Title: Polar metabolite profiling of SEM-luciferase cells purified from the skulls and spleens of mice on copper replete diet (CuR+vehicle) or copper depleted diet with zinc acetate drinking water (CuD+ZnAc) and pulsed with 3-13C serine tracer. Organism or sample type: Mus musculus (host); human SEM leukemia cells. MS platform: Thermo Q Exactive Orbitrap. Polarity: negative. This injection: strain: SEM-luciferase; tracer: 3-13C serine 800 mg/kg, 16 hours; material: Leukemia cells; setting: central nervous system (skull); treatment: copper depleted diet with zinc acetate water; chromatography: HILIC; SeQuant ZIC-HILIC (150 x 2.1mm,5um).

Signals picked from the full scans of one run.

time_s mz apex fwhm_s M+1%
168 151.052 7.9e5 9 -
168 380.985 6.4e5 13 -
168 199.961 5.7e5 20 -
168 154.981 5.5e5 9 -
169 430.929 2.7e6 15 -
169 275.988 2.1e6 14 -
169 379.993 2.1e6 13 -
169 414.920 1.3e6 18 -
169 183.067 1.3e6 9 -
169 126.990 1.0e6 9 -
169 244.946 8.5e5 13 -
169 106.736 7.8e5 10 -
169 96.009 6.3e5 12 -
169 169.008 6.0e5 10 -
169 168.992 6.0e5 11 -
170 139.964 2.0e6 14 -
170 143.959 1.6e6 16 -
170 116.964 1.5e6 17 -
170 151.998 5.7e5 38 -
171 95.014 3.4e6 42 -
171 187.948 2.3e6 17 -
171 107.036 1.8e6 10 -
171 137.978 1.4e6 21 -
171 201.960 6.8e5 6 -
171 194.987 6.7e5 13 -
172 340.954 3.2e6 24 -
172 137.008 1.7e6 15 -
172 335.947 1.0e6 8 -
173 190.970 2.1e6 10 -
173 80.980 1.8e6 13 -
173 152.983 1.4e6 11 -
173 167.959 1.1e6 11 -
173 127.968 9.3e5 10 -
175 287.998 3.1e6 15 -
175 181.992 2.3e6 36 -
175 231.955 1.7e6 13 -
175 100.953 1.0e6 14 -
175 81.988 1.0e6 9 -
176 339.962 3.0e6 17 -
176 844.896 2.6e6 13 -
176 110.993 2.4e6 9 -
176 155.963 1.8e6 22 -
176 321.966 1.8e6 13 -
176 322.981 1.6e6 10 -
176 107.014 1.2e6 13 -
176 148.024 9.0e5 37 -
177 262.984 2.2e6 6 -
177 125.978 1.1e6 16 -
177 70.996 9.1e5 10 -
178 185.961 2.4e6 29 -
178 124.012 2.3e6 20 -
179 302.967 2.2e6 21 -
180 201.997 1.4e6 7 -
181 156.002 1.8e6 10 -
183 189.979 2.9e6 21 -
184 246.985 3.5e6 7 -
184 320.973 2.5e6 18 -
185 105.022 2.9e6 25 -
185 139.981 2.4e6 22 -
186 98.991 3.5e6 39 -
186 79.019 2.3e6 26 -
186 170.980 2.2e6 28 -
187 111.986 3.2e6 62 -
187 395.179 2.8e6 14 -
187 91.717 2.5e6 15 -
189 795.941 2.4e6 10 -
191 198.986 2.2e6 11 -
192 147.015 2.3e6 13 -
193 176.984 2.7e6 11 -
194 192.979 2.5e6 40 -
194 174.015 2.3e6 8 -
195 228.008 3.2e6 93 -
195 108.994 1.7e6 7 -
199 109.983 3.4e6 41 -
199 247.978 2.7e6 16 -
199 215.987 1.9e6 13 -
200 258.014 3.5e6 15 -
200 618.958 3.0e6 13 -
201 219.983 3.4e6 25 -
202 154.994 3.1e6 26 -
202 814.922 2.8e6 31 -
202 177.002 2.6e6 13 -
202 78.906 1.9e6 24 -
203 261.990 2.8e6 17 -
204 92.998 3.3e6 54 -
204 237.977 2.5e6 16 -
204 241.974 2.2e6 10 -
208 138.980 3.5e6 11 -
208 176.984 3.0e6 33 -
208 205.982 2.5e6 24 -
209 156.001 3.5e6 59 -
209 189.979 3.4e6 22 -
209 259.963 3.3e6 38 -
209 111.990 2.8e6 18 -
210 139.023 3.4e6 26 -
212 178.987 3.0e6 39 -
212 88.107 2.8e6 26 -
212 141.985 2.1e6 16 -
212 202.005 2.1e6 8 -
214 214.995 3.2e6 63 -
214 220.974 2.9e6 11 -
215 109.983 3.2e6 23 -
215 78.906 2.1e6 68 -
220 229.016 3.5e6 61 -
220 150.002 1.9e6 5 -
222 257.952 3.3e6 10 -
222 233.987 2.1e6 9 -
223 247.978 3.0e6 9 -
224 146.007 1.7e6 10 -
227 92.998 3.1e6 21 -
230 197.982 2.5e6 28 -
230 84.975 2.3e6 6 -
231 259.963 3.3e6 15 -
231 220.974 2.9e6 33 -
231 178.988 2.7e6 21 -
233 219.983 3.4e6 22 -
233 232.986 2.7e6 8 -
233 245.977 2.6e6 8 -
234 94.996 3.3e6 7 -
235 189.979 3.4e6 38 -
236 138.968 2.5e6 9 -
236 199.991 2.0e6 11 -
238 217.982 2.7e6 44 -
239 201.997 2.7e6 54 -
241 241.975 2.9e6 20 -
242 219.983 3.1e6 5 -
243 129.020 2.7e6 18 -
245 228.951 2.2e6 10 -
247 176.984 2.6e6 18 -
247 156.996 2.3e6 8 -
248 325.185 2.0e6 13 -
250 168.046 3.2e6 30 -
250 243.985 2.8e6 14 -
250 194.011 2.7e6 10 -
251 230.995 2.9e6 11 -
253 178.987 3.2e6 32 -
254 91.717 3.5e6 91 -
254 152.985 3.0e6 8 -
254 259.963 3.0e6 38 -
254 109.983 3.0e6 8 -
254 428.934 2.9e6 10 -
256 91.717 2.7e6 33 -
257 88.108 2.9e6 44 -
257 214.995 2.9e6 10 -
257 88.217 1.9e6 18 -
258 201.997 2.3e6 22 -
262 88.107 3.5e6 48 -
262 198.986 2.8e6 22 -
262 194.011 2.3e6 28 -
263 94.996 3.2e6 36 -
263 257.952 2.5e6 9 -
264 247.978 2.8e6 29 -
264 88.218 2.3e6 23 -
264 108.994 2.0e6 24 -
265 92.998 2.9e6 30 -
266 98.991 3.4e6 24 -
268 241.975 2.6e6 22 -
269 192.979 3.0e6 21 -
269 154.994 2.6e6 22 -
270 490.574 2.6e6 11 -
270 138.968 1.9e6 8 -
271 220.974 2.7e6 17 -
271 176.018 2.7e6 17 -
271 174.015 2.2e6 7 -
271 84.975 1.6e6 16 -
272 176.984 3.4e6 14 -
272 394.917 3.2e6 10 -
272 214.995 2.0e6 13 -
273 215.987 2.0e6 13 -
274 257.956 3.0e6 16 -
274 263.972 2.5e6 13 -
274 147.015 2.1e6 9 -
274 174.984 1.8e6 8 -
277 138.002 3.2e6 32 -
277 164.072 1.4e6 13 -
278 283.987 3.5e6 20 -
279 292.965 2.3e6 28 -
279 201.997 1.1e6 17 -
280 167.005 3.4e6 13 -
280 274.001 2.0e6 15 -
280 217.982 1.5e6 14 -
280 382.965 1.3e6 22 -
281 257.873 3.3e6 8 -
281 791.017 2.1e6 5 -
281 189.979 1.8e6 11 -
281 150.002 1.8e6 22 -
281 394.759 1.5e6 14 -
281 410.961 1.4e6 13 -
281 380.987 1.2e6 11 -
282 94.981 3.0e6 22 -
282 126.968 2.4e6 22 -
282 908.020 2.0e6 11 -
282 270.043 1.8e6 18 -
282 136.004 1.3e6 6 -
284 142.963 2.1e6 15 -
284 490.555 9.8e5 10 -
285 364.991 3.0e6 18 -
285 123.009 2.7e6 15 -
285 222.982 2.5e6 29 -
285 815.925 1.8e6 17 -
